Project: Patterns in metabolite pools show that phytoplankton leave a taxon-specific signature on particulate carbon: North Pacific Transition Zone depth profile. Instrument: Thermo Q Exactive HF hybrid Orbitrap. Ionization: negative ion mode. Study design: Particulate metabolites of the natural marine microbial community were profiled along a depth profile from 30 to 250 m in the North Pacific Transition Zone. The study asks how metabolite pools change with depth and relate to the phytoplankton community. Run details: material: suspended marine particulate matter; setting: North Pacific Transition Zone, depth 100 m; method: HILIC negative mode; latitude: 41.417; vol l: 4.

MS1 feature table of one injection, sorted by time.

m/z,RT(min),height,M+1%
284.268,1.31,1.1e5,-
226.054,1.31,1.1e5,-
157.015,1.33,1.5e5,-
109.941,1.34,9.4e4,-
61.002,1.37,2.4e5,-
60.974,1.39,1.9e5,-
214.833,1.39,1.9e5,-
60.978,1.39,1.3e5,-
143.915,1.39,1.0e5,-
114.019,1.39,9.9e4,-
117.091,1.40,1.5e5,-
60.957,1.44,3.1e5,-
61.037,1.44,1.7e5,-
194.906,1.45,1.5e5,-
61.004,1.47,3.1e5,-
102.055,1.47,1.2e5,-
151.039,1.48,1.4e5,-
284.268,1.50,1.8e5,-
89.023,1.50,1.4e5,-
227.591,1.52,2.1e5,-
64.000,1.52,1.2e5,-
132.056,1.53,4.0e5,-
61.027,1.53,3.4e5,-
91.029,1.53,3.1e5,-
123.055,1.53,2.4e5,-
60.975,1.53,1.6e5,-
157.015,1.53,1.5e5,-
171.066,1.53,1.5e5,-
138.019,1.53,1.3e5,-
157.050,1.53,1.0e5,-
381.883,1.56,1.1e5,-
239.060,1.59,1.2e5,-
293.176,1.61,4.6e5,-
336.223,1.61,1.8e5,-
165.040,1.61,1.5e5,-
199.170,1.62,3.1e5,-
338.239,1.62,2.4e5,-
289.145,1.62,2.1e5,-
129.055,1.62,1.6e5,-
354.234,1.64,2.7e5,-
